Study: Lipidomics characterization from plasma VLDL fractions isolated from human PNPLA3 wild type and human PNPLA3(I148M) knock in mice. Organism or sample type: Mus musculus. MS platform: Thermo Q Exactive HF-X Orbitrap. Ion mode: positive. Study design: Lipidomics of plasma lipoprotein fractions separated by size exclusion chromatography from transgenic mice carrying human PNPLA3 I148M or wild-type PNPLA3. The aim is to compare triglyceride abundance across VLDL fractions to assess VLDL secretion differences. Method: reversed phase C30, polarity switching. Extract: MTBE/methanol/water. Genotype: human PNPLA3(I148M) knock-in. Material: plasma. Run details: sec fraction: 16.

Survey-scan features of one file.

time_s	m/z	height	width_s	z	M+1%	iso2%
411	384.3472	3.0e5	120	-	-	-
411	803.5435	2.7e5	6	1	47	-
411	279.1584	1.8e5	24	-	-	-
411	364.3054	1.4e5	59	-	-	-
411	450.3580	1.4e5	9	-	-	-
411	435.3218	1.4e5	12	-	-	-
411	717.5560	1.3e5	59	-	-	-
411	309.1305	9.5e4	81	-	-	-
412	672.5260	4.6e5	204	-	-	-
412	790.5896	2.6e5	60	1	43	-
412	353.3244	1.1e5	57	-	-	-
412	241.0697	9.9e4	114	-	-	-
412	340.3322	9.7e4	21	-	-	-
412	421.3520	9.6e4	52	-	-	-
412	310.2352	9.4e4	30	-	-	-
413	760.6665	2.2e5	48	-	-	-
413	453.3981	2.0e5	117	-	-	-
413	747.5663	2.0e5	54	-	-	-
413	804.6049	1.4e5	58	-	-	-
413	310.3102	1.2e5	18	-	-	-
413	616.4904	1.1e5	56	-	-	-
413	522.5079	9.8e4	34	-	-	-
414	407.3338	1.5e5	110	-	-	-
414	249.1707	1.2e5	86	-	-	-
414	470.3509	9.7e4	39	-	-	-
415	716.5519	3.2e5	68	-	-	-
415	497.4244	2.4e5	186	-	-	-
415	761.5822	1.0e5	35	-	-	-
415	339.2139	9.5e4	23	-	-	-
416	429.3187	1.2e5	60	-	-	-
417	388.3420	3.0e5	6	-	-	-
419	448.3377	1.3e5	59	-	-	-
420	328.2845	1.1e5	123	-	-	-
420	409.3717	1.1e5	126	-	-	-
420	227.1004	9.8e4	14	-	-	-
421	385.2926	1.3e5	27	-	-	-
421	466.3744	9.5e4	9	-	-	-
423	572.4640	1.1e5	63	-	-	-
424	312.3259	1.2e5	5	-	-	-
424	327.2017	1.1e5	38	-	-	-
